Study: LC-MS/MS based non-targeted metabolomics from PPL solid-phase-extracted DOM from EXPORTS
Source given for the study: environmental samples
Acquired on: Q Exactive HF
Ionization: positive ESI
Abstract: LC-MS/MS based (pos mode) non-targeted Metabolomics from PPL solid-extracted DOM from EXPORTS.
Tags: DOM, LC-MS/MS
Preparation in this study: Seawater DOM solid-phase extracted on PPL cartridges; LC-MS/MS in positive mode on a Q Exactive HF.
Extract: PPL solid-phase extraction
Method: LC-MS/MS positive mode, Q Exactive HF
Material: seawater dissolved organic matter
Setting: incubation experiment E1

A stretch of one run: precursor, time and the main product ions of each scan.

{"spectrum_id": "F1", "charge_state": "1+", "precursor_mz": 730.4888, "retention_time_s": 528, "m_z": [66.076, 74.097, 147.186, 182.967, 183.162, 185.036, 185.159, 219.997, 403.292, 505.548, 558.504, 563.910, 688.008], "I": [3, 100, 11, 3, 74, 3, 12, 9, 4, 3, 3, 4, 4]}

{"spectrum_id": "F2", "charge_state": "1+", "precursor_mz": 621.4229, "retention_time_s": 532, "m_z": [74.097, 147.186, 176.866, 183.162, 185.160], "I": [100, 8, 3, 45, 12]}

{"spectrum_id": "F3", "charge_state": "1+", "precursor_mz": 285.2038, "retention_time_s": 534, "m_z": [56.950, 69.070, 74.097, 136.888, 169.102, 171.117, 183.117, 197.133, 225.127, 227.143, 233.899, 239.143, 285.206], "I": [7, 6, 10, 7, 7, 7, 14, 11, 13, 8, 9, 11, 100]}

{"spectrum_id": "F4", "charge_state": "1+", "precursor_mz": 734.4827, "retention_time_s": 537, "m_z": [74.097, 94.868, 118.968, 147.186, 183.163, 185.160], "I": [100, 6, 6, 11, 34, 39]}

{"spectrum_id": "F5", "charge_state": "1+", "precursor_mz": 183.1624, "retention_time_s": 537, "m_z": [56.943, 57.071, 72.938, 74.097, 81.070, 90.948, 95.086, 97.969, 113.964, 118.968, 123.081, 131.975, 141.959, 155.086, 155.975, 159.945, 159.969], "I": [5, 10, 10, 100, 4, 4, 5, 6, 36, 6, 3, 17, 6, 4, 4, 4, 7]}

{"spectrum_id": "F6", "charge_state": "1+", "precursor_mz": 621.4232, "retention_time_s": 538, "m_z": [74.097, 147.186, 183.162, 185.159], "I": [100, 7, 42, 12]}

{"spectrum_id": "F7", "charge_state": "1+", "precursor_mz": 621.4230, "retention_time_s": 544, "m_z": [74.097, 147.186, 183.162, 185.160, 217.958, 217.983, 303.323], "I": [100, 12, 54, 14, 3, 12, 4]}

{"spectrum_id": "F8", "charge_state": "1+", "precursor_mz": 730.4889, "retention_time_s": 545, "m_z": [74.097, 147.185, 183.162, 185.159, 219.112, 292.227], "I": [100, 13, 61, 9, 5, 3]}

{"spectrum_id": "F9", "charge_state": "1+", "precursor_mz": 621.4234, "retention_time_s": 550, "m_z": [57.071, 74.097, 147.186, 183.163, 185.159], "I": [5, 100, 7, 57, 12]}

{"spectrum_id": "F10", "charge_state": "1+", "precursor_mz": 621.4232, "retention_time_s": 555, "m_z": [74.097, 147.186, 183.163, 185.160], "I": [100, 8, 40, 10]}

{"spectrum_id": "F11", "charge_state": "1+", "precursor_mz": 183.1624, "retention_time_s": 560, "m_z": [56.943, 57.071, 72.938, 74.097, 81.071, 90.948, 95.086, 105.034, 113.964, 118.968, 118.992, 131.974, 136.001, 137.003, 141.959, 155.086, 155.976, 159.970, 168.094], "I": [5, 10, 9, 100, 4, 6, 4, 19, 33, 13, 4, 13, 3, 4, 5, 3, 3, 7, 5]}

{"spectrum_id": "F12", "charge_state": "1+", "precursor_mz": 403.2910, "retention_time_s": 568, "m_z": [57.070, 74.097, 81.070, 82.946, 93.071, 114.092, 119.085, 183.162, 185.159, 218.277, 278.245, 284.269, 343.131, 375.167, 398.182], "I": [4, 100, 4, 4, 3, 3, 3, 7, 3, 11, 3, 3, 4, 12, 6]}

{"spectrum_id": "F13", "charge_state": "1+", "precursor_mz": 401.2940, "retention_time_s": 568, "m_z": [57.071, 74.097, 147.186, 183.162, 217.242, 303.338, 343.131], "I": [3, 100, 4, 10, 15, 4, 20]}

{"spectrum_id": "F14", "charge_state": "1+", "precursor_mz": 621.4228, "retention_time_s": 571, "m_z": [74.097, 147.185, 183.162, 185.160, 221.116], "I": [100, 8, 32, 12, 7]}

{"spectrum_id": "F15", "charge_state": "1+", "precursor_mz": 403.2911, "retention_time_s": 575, "m_z": [74.097, 89.048, 133.102, 183.162, 185.159, 303.343, 343.131, 375.169, 398.182], "I": [100, 3, 3, 12, 7, 3, 6, 18, 13]}

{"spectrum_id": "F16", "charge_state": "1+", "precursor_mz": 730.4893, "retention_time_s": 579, "m_z": [74.097, 147.186, 183.162, 185.159, 219.255, 292.231, 401.295], "I": [100, 15, 84, 19, 8, 4, 4]}

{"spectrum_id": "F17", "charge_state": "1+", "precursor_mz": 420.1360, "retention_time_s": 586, "m_z": [57.071, 71.086, 72.090, 74.097, 85.102, 149.023, 194.798, 256.010], "I": [21, 14, 7, 100, 6, 8, 5, 5]}

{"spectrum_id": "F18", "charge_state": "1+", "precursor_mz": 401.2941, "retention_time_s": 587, "m_z": [74.097, 80.948, 147.185, 183.162, 220.170, 220.194, 343.131], "I": [100, 7, 4, 11, 5, 5, 28]}

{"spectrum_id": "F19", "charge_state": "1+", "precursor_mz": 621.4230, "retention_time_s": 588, "m_z": [74.097, 147.186, 183.163, 185.160, 621.416], "I": [100, 9, 49, 11, 4]}

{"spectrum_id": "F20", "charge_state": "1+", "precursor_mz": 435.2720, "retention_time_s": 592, "m_z": [55.895, 59.050, 74.097, 94.883, 215.106, 217.000, 303.330, 435.272], "I": [5, 4, 14, 4, 6, 30, 10, 100]}

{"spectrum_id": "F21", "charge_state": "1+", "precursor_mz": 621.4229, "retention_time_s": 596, "m_z": [74.097, 147.185, 183.163, 185.159, 217.789, 621.416], "I": [100, 10, 45, 9, 12, 8]}

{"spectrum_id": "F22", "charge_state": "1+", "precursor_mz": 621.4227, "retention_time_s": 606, "m_z": [74.097, 147.185, 183.162, 185.160, 222.166], "I": [100, 6, 43, 13, 3]}

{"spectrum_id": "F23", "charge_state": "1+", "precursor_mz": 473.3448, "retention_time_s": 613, "m_z": [74.097, 80.948, 133.893, 149.132, 160.843, 217.194, 217.221, 303.331, 357.146, 409.176, 415.303, 473.341], "I": [10, 5, 3, 2, 3, 9, 7, 4, 4, 6, 10, 100]}

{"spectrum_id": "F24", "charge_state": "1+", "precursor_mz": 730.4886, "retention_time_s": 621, "m_z": [74.097, 147.185, 183.162, 185.159, 292.228, 303.335, 403.293], "I": [100, 15, 89, 20, 5, 4, 3]}

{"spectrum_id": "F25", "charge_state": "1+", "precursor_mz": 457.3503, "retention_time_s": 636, "m_z": [74.097, 114.091, 138.137, 171.015, 217.105, 275.111, 303.319, 384.253, 399.305, 457.348], "I": [12, 5, 3, 4, 34, 33, 4, 4, 6, 100]}

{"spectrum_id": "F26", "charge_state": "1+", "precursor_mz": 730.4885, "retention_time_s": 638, "m_z": [74.097, 147.186, 183.162, 185.159, 292.229], "I": [100, 13, 84, 16, 4]}

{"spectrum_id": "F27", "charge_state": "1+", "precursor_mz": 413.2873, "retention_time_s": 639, "m_z": [74.097, 80.050, 80.948, 108.896, 126.894, 133.057, 173.078, 217.930, 303.330, 322.245, 340.259, 393.303], "I": [52, 20, 23, 24, 22, 23, 62, 100, 44, 26, 26, 21]}

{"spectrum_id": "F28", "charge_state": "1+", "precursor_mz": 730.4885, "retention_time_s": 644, "m_z": [74.097, 147.186, 183.162, 185.160, 292.228], "I": [100, 14, 78, 16, 4]}

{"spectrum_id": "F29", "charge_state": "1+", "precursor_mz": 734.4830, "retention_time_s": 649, "m_z": [74.097, 147.186, 183.162, 185.159, 217.891], "I": [100, 11, 50, 48, 6]}

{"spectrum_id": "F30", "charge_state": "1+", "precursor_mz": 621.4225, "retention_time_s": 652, "m_z": [74.097, 147.186, 183.162, 185.159], "I": [100, 11, 53, 13]}

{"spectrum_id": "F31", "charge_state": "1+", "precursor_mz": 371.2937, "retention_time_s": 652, "m_z": [73.047, 74.097, 91.058, 114.074, 167.056, 266.999, 268.979, 285.010, 299.062, 303.020, 355.070], "I": [60, 44, 100, 15, 5, 4, 14, 68, 11, 5, 11]}

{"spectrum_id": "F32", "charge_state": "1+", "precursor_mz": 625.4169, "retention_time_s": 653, "m_z": [74.097, 75.101, 147.186, 171.015, 183.162, 185.159, 303.320], "I": [100, 5, 9, 5, 25, 32, 5]}

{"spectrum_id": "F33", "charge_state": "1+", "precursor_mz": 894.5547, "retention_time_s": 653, "m_z": [74.097, 147.186, 183.162, 185.159, 218.119, 292.228, 294.225, 401.294, 403.291, 405.288], "I": [91, 17, 100, 32, 7, 6, 7, 16, 25, 5]}

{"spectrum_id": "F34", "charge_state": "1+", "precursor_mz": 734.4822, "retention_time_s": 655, "m_z": [74.097, 75.100, 147.186, 183.162, 185.159, 218.258, 294.226], "I": [100, 3, 14, 52, 53, 4, 4]}

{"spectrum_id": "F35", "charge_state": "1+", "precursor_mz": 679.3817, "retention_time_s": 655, "m_z": [57.071, 74.097, 75.101, 96.079, 132.055, 134.052, 183.162, 205.144, 241.121, 243.118, 350.188, 352.183], "I": [3, 100, 3, 4, 53, 10, 13, 9, 6, 4, 5, 4]}

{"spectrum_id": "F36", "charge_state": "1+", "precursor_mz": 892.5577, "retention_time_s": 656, "m_z": [74.097, 147.186, 183.162, 185.159, 217.193, 292.229, 401.294, 403.291], "I": [69, 14, 100, 15, 5, 8, 24, 14]}

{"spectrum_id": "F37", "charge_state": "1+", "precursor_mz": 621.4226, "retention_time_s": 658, "m_z": [74.097, 147.186, 183.162, 185.159], "I": [100, 10, 53, 13]}

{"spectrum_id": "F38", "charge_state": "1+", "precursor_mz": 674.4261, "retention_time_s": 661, "m_z": [74.097, 147.186, 183.163, 185.159, 303.327], "I": [100, 11, 75, 14, 5]}

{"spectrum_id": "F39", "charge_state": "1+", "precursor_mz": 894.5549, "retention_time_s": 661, "m_z": [74.097, 147.186, 183.162, 185.160, 292.228, 294.224, 401.294, 403.292, 405.289], "I": [75, 16, 100, 32, 9, 6, 21, 32, 8]}

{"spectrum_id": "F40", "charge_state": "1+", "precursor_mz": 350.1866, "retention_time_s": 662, "m_z": [74.097, 95.086, 96.079, 132.055], "I": [100, 4, 19, 69]}

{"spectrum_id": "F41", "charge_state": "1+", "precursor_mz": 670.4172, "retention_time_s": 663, "m_z": [57.071, 74.097, 132.055, 134.052, 183.162, 517.372], "I": [5, 67, 15, 6, 4, 100]}

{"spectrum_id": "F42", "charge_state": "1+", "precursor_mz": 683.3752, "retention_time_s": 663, "m_z": [74.097, 96.079, 132.055, 134.052, 183.162, 185.159, 205.144, 207.142, 243.118, 245.114, 303.316, 352.183, 354.179, 574.491], "I": [100, 10, 68, 56, 12, 14, 12, 12, 12, 4, 4, 10, 8, 4]}

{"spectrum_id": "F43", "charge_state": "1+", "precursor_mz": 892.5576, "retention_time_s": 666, "m_z": [74.097, 147.186, 183.162, 185.160, 292.229, 401.294, 403.290], "I": [70, 15, 100, 16, 10, 27, 15]}

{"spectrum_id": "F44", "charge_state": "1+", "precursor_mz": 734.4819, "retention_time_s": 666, "m_z": [74.097, 147.186, 183.162, 184.166, 185.159, 294.225], "I": [100, 14, 55, 4, 53, 3]}

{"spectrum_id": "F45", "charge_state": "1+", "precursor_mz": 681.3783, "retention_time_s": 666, "m_z": [57.071, 74.097, 75.100, 96.079, 132.055, 134.052, 183.163, 185.159, 205.144, 207.140, 241.121, 243.118, 352.184], "I": [4, 100, 5, 5, 56, 25, 11, 4, 9, 4, 5, 7, 7]}

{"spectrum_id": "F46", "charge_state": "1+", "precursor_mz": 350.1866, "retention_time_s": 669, "m_z": [74.097, 96.079, 132.055, 193.210, 216.841, 223.190, 233.884, 303.321, 323.963], "I": [100, 16, 80, 4, 30, 5, 5, 8, 4]}

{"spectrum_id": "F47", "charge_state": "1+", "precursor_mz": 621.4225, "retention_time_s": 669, "m_z": [74.097, 147.186, 183.162, 185.159], "I": [100, 10, 48, 12]}

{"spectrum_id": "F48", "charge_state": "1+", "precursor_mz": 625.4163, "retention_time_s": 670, "m_z": [74.097, 75.100, 147.186, 171.014, 183.162, 185.159, 218.220], "I": [100, 4, 7, 4, 18, 33, 5]}

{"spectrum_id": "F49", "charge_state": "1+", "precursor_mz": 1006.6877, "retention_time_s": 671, "m_z": [74.097, 183.163, 303.334, 386.271, 459.361], "I": [100, 3, 4, 11, 21]}

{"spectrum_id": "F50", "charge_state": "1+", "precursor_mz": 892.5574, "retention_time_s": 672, "m_z": [74.097, 147.185, 183.162, 185.159, 292.228, 303.322, 401.294, 403.290], "I": [83, 13, 100, 15, 9, 8, 22, 13]}

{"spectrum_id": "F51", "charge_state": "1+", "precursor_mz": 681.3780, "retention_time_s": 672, "m_z": [57.071, 74.097, 75.100, 132.055, 134.052, 183.163, 205.144, 243.118], "I": [3, 100, 5, 34, 16, 7, 5, 3]}
